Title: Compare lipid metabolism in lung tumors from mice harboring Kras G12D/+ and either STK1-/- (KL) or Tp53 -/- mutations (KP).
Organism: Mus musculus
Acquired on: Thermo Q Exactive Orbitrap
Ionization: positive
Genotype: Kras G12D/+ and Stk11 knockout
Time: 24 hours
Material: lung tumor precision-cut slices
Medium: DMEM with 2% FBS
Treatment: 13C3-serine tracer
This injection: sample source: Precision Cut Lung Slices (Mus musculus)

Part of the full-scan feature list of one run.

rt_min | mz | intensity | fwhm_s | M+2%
13.78 | 579.535 | 4.5e6 | 5 | 9
13.78 | 956.758 | 7.2e5 | 16 | -
13.78 | 953.748 | 6.6e5 | 16 | -
13.79 | 826.632 | 3.5e6 | 8 | 17
13.79 | 745.632 | 1.2e6 | 8 | -
13.80 | 808.622 | 3.7e6 | 12 | 14
13.80 | 951.741 | 2.5e6 | 19 | -
13.80 | 599.502 | 1.2e6 | 9 | -
13.80 | 562.527 | 1.0e6 | 6 | -
13.80 | 968.719 | 5.5e5 | 23 | -
13.80 | 978.774 | 4.7e5 | 6 | -
13.81 | 1028.789 | 8.7e5 | 5 | -
13.81 | 876.685 | 8.6e5 | 9 | -
13.81 | 849.682 | 7.0e5 | 8 | -
13.81 | 772.666 | 5.9e5 | 10 | -
13.81 | 846.621 | 5.2e5 | 21 | -
13.82 | 941.743 | 1.1e6 | 10 | -
13.82 | 743.686 | 8.2e5 | 7 | -
13.82 | 914.661 | 6.0e5 | 7 | -
13.82 | 917.803 | 5.3e5 | 15 | -
13.82 | 634.613 | 3.1e6 | 6 | 19
13.82 | 772.274 | 3.0e6 | 5 | 49
13.82 | 616.603 | 2.6e6 | 6 | 19
13.82 | 883.807 | 8.9e5 | 12 | -
13.82 | 976.766 | 6.3e5 | 5 | -
13.82 | 674.572 | 5.2e5 | 8 | -
13.83 | 672.629 | 3.9e6 | 8 | -
13.83 | 878.729 | 3.2e6 | 15 | -
13.83 | 654.618 | 2.5e6 | 7 | -
13.83 | 954.751 | 2.5e6 | 24 | -
13.83 | 952.745 | 2.0e6 | 14 | -
13.83 | 683.501 | 1.4e6 | 5 | -
13.83 | 967.715 | 8.6e5 | 14 | -
13.83 | 694.610 | 7.4e5 | 8 | -
13.83 | 953.809 | 7.0e5 | 17 | -
13.83 | 889.826 | 6.7e5 | 14 | -
13.83 | 816.649 | 6.2e5 | 9 | -
13.83 | 917.835 | 6.1e5 | 22 | -
13.83 | 774.637 | 5.7e5 | 10 | -
13.84 | 881.739 | 2.3e6 | 14 | -
13.84 | 630.619 | 2.3e6 | 12 | -
13.84 | 887.823 | 1.7e6 | 24 | -
13.84 | 712.587 | 9.8e5 | 7 | -
13.84 | 897.713 | 7.7e5 | 10 | -
13.84 | 914.793 | 6.8e5 | 10 | -
13.84 | 1029.793 | 6.7e5 | 7 | -
13.84 | 971.729 | 5.8e5 | 15 | -
13.85 | 676.551 | 2.2e6 | 6 | -
13.86 | 955.755 | 1.5e6 | 24 | -
13.86 | 641.490 | 1.1e6 | 5 | -
13.86 | 881.802 | 6.1e5 | 6 | -
13.87 | 585.524 | 3.5e6 | 7 | -
13.87 | 611.540 | 2.9e6 | 6 | -
13.87 | 821.663 | 6.6e5 | 28 | -
13.88 | 877.726 | 4.5e6 | 16 | -
13.88 | 670.577 | 3.8e6 | 6 | 11
13.88 | 565.519 | 2.7e6 | 6 | -
13.88 | 726.567 | 1.1e6 | 7 | -
13.88 | 900.648 | 7.6e5 | 6 | -
13.88 | 739.607 | 6.6e5 | 9 | -
13.88 | 929.778 | 6.6e5 | 14 | -
13.88 | 675.532 | 5.6e5 | 7 | -
13.89 | 600.556 | 1.9e6 | 6 | -
13.89 | 896.710 | 1.3e6 | 14 | -
13.89 | 884.808 | 1.1e6 | 18 | -
13.89 | 888.828 | 5.3e5 | 25 | -
13.89 | 621.546 | 1.5e6 | 7 | -
13.89 | 885.812 | 1.4e6 | 16 | -
13.89 | 905.791 | 6.2e5 | 13 | -
13.90 | 643.527 | 5.1e6 | 6 | -
13.90 | 837.764 | 3.1e6 | 15 | 20
13.90 | 758.606 | 1.9e6 | 7 | -
13.90 | 738.603 | 1.3e6 | 12 | -
13.90 | 918.848 | 6.1e5 | 25 | -
13.90 | 659.501 | 5.8e5 | 7 | -
13.90 | 830.663 | 5.6e5 | 13 | -
13.90 | 918.740 | 4.9e5 | 17 | -
13.91 | 880.735 | 4.0e6 | 15 | -
13.91 | 942.695 | 2.4e6 | 8 | 20
13.91 | 834.755 | 2.1e6 | 17 | 22
13.91 | 910.822 | 1.8e6 | 40 | -
13.91 | 879.732 | 1.1e6 | 17 | -
13.91 | 810.637 | 6.8e5 | 6 | -
13.91 | 817.653 | 6.6e5 | 5 | -
13.91 | 727.570 | 6.3e5 | 7 | -
13.91 | 894.738 | 5.8e5 | 33 | -
13.91 | 818.813 | 5.5e5 | 11 | -
13.91 | 944.754 | 5.2e5 | 15 | -
13.92 | 809.783 | 2.0e6 | 12 | -
13.92 | 843.722 | 1.7e6 | 8 | -
13.92 | 893.701 | 1.0e6 | 16 | -
13.92 | 825.836 | 8.7e5 | 12 | -
13.92 | 928.776 | 7.8e5 | 15 | -
13.92 | 919.843 | 7.7e5 | 22 | -
13.92 | 939.858 | 5.4e5 | 21 | -
13.92 | 632.624 | 5.0e5 | 7 | -
13.93 | 561.524 | 4.3e6 | 6 | 9
13.93 | 819.815 | 9.7e5 | 12 | -
13.93 | 523.508 | 7.9e5 | 6 | -
13.95 | 970.786 | 1.6e6 | 17 | -
13.95 | 802.759 | 1.0e6 | 12 | -
13.95 | 822.826 | 6.6e5 | 16 | -
13.96 | 670.611 | 2.6e6 | 6 | 46
13.96 | 807.776 | 1.7e6 | 12 | -
13.96 | 776.653 | 1.5e6 | 8 | -
13.96 | 820.819 | 7.0e5 | 10 | -
13.96 | 984.895 | 5.7e5 | 25 | -
13.96 | 692.655 | 3.5e6 | 6 | 13
13.96 | 714.603 | 2.4e6 | 8 | -
13.96 | 876.648 | 1.6e6 | 7 | 23
13.96 | 852.684 | 1.3e6 | 16 | -
13.96 | 806.772 | 1.1e6 | 11 | -
13.96 | 804.765 | 9.5e5 | 11 | -
13.96 | 823.829 | 9.4e5 | 13 | -
13.96 | 938.854 | 6.4e5 | 24 | -
13.96 | 829.849 | 5.2e5 | 13 | -
13.96 | 728.637 | 5.2e5 | 32 | -
13.97 | 811.790 | 1.9e6 | 14 | 71
13.97 | 992.755 | 6.9e5 | 20 | -
13.98 | 693.543 | 1.4e6 | 6 | -
13.98 | 805.769 | 1.3e6 | 12 | -
13.98 | 916.832 | 1.1e6 | 23 | -
13.98 | 821.822 | 1.0e6 | 13 | -
13.98 | 968.754 | 9.7e5 | 10 | -
13.98 | 815.802 | 8.3e5 | 9 | -
13.98 | 827.843 | 7.0e5 | 10 | -
13.98 | 800.654 | 6.0e5 | 12 | -
13.99 | 671.561 | 2.0e6 | 6 | -
13.99 | 808.779 | 1.2e6 | 13 | -
13.99 | 633.637 | 1.1e6 | 5 | -
13.99 | 962.854 | 7.5e5 | 17 | -
13.99 | 777.657 | 6.5e5 | 10 | -
13.99 | 850.653 | 6.2e5 | 5 | -
14.00 | 883.773 | 1.1e6 | 10 | -
14.00 | 615.580 | 1.0e6 | 7 | -
14.00 | 817.809 | 7.6e5 | 10 | -
14.00 | 658.577 | 6.8e5 | 5 | -
14.00 | 1005.867 | 5.0e5 | 32 | -
14.01 | 611.540 | 1.9e6 | 5 | -
14.01 | 798.746 | 1.9e6 | 14 | -
14.01 | 702.566 | 1.8e6 | 5 | -
14.01 | 632.634 | 1.5e6 | 6 | -
14.01 | 853.687 | 6.7e5 | 15 | -
14.02 | 773.653 | 4.1e6 | 6 | 15
14.02 | 803.762 | 1.1e6 | 12 | -
14.02 | 776.582 | 7.9e5 | 5 | -
14.02 | 969.758 | 6.9e5 | 12 | -
14.02 | 642.618 | 5.7e5 | 5 | -
14.02 | 978.775 | 5.6e5 | 3 | -
14.02 | 630.597 | 5.5e5 | 6 | -
14.03 | 636.558 | 2.1e6 | 6 | -
14.03 | 626.572 | 1.1e6 | 16 | -
14.03 | 632.561 | 8.8e5 | 6 | -
14.03 | 852.647 | 7.6e5 | 7 | -
14.03 | 660.629 | 6.9e5 | 6 | -
14.03 | 784.622 | 5.9e5 | 10 | -
14.03 | 918.694 | 5.1e6 | 7 | 19
14.03 | 834.790 | 3.1e6 | 32 | -
14.03 | 662.645 | 1.2e6 | 6 | -
14.03 | 614.576 | 1.1e6 | 6 | -
14.03 | 591.534 | 8.4e5 | 7 | -
14.03 | 667.506 | 8.4e5 | 5 | -
14.03 | 726.696 | 7.6e5 | 14 | -
14.04 | 610.613 | 1.4e6 | 5 | 18
14.04 | 595.559 | 6.6e5 | 4 | -
14.05 | 802.669 | 2.1e6 | 7 | 15
14.07 | 684.649 | 1.2e6 | 8 | 21
14.08 | 853.655 | 2.8e6 | 9 | -
14.08 | 894.694 | 2.8e6 | 10 | -
14.08 | 678.566 | 1.3e6 | 7 | -
14.08 | 1652.374 | 1.1e6 | 5 | 67
14.08 | 830.718 | 7.3e5 | 5 | -
14.08 | 622.577 | 4.9e5 | 6 | -
14.09 | 654.639 | 9.4e5 | 6 | -
14.09 | 838.182 | 8.2e5 | 7 | -
14.09 | 835.174 | 1.1e6 | 5 | -
14.09 | 1641.884 | 5.5e5 | 5 | -
14.11 | 1245.029 | 6.5e5 | 8 | -
14.12 | 855.663 | 6.1e5 | 8 | -
14.13 | 752.583 | 6.4e5 | 6 | -
14.14 | 1067.644 | 7.5e5 | 10 | 38
14.14 | 528.498 | 4.9e5 | 8 | -
14.15 | 1015.758 | 8.4e5 | 5 | -
14.15 | 516.477 | 7.9e5 | 6 | -
14.15 | 1004.789 | 7.7e5 | 5 | -
14.15 | 636.628 | 6.4e5 | 7 | -
14.16 | 1656.408 | 6.1e5 | 6 | 83
14.16 | 691.659 | 5.2e5 | 14 | -
14.16 | 812.673 | 5.2e5 | 13 | -
14.16 | 863.697 | 1.2e6 | 8 | 25
14.17 | 644.595 | 2.0e6 | 6 | 21
14.17 | 835.794 | 1.8e6 | 35 | -
14.18 | 890.723 | 4.6e6 | 25 | 25
14.18 | 625.623 | 2.1e6 | 6 | -
14.18 | 929.809 | 5.7e5 | 13 | -
14.18 | 658.576 | 5.6e5 | 6 | -
14.18 | 954.750 | 5.6e5 | 10 | -
14.18 | 921.757 | 5.6e5 | 11 | -
14.18 | 1005.792 | 4.7e5 | 5 | -
14.19 | 664.587 | 5.1e6 | 6 | 12
